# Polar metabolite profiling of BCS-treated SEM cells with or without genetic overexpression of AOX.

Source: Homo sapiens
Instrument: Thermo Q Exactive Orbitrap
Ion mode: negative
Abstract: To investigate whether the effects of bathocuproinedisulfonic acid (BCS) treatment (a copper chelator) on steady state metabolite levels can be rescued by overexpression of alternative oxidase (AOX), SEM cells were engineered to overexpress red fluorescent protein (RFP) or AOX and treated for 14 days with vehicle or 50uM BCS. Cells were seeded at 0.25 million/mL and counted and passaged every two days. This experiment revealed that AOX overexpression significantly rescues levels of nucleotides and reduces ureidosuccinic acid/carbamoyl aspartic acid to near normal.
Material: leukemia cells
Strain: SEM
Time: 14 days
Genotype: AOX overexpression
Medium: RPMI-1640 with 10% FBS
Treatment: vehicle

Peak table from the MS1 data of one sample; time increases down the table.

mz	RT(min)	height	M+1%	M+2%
535.074	9.08	5.6e5	-	-
456.086	9.08	7.2e5	-	-
350.049	9.08	4.7e5	-	-
392.065	9.08	4.3e5	-	-
175.316	9.11	9.5e5	-	-
333.068	9.11	5.3e5	-	-
351.103	9.13	2.6e5	16	-
350.999	9.13	9.5e4	-	-
117.008	9.13	8.9e5	-	-
233.155	9.13	4.4e5	-	-
346.058	9.15	1.2e5	-	-
394.017	9.15	9.5e4	-	-
478.068	9.15	6.2e4	-	-
506.038	9.15	5.6e4	-	-
272.089	9.16	6.2e5	-	-
522.086	9.18	1.9e5	-	-
565.037	9.18	6.8e5	-	-
332.075	9.18	6.0e5	-	-
376.005	9.18	3.5e5	21	-
364.991	9.20	3.6e5	-	-
351.012	9.20	2.5e5	18	-
362.035	9.20	6.5e4	-	-
534.077	9.20	6.3e4	-	-
257.981	9.21	7.3e5	-	-
533.059	9.21	3.6e5	-	-
306.985	9.22	8.0e5	14	-
570.999	9.22	4.3e5	-	-
539.026	9.22	7.8e4	-	-
260.992	9.22	7.3e4	-	-
541.023	9.22	7.0e4	-	-
142.999	9.23	1.2e6	-	-
389.013	9.23	9.5e5	-	-
437.020	9.23	5.4e5	-	-
393.013	9.25	8.8e5	-	-
75.009	9.25	9.9e5	-	-
334.076	9.25	9.3e5	-	-
170.009	9.25	6.1e5	-	-
540.052	9.25	4.6e5	-	-
390.037	9.25	3.9e5	-	-
662.103	9.27	2.2e5	-	-
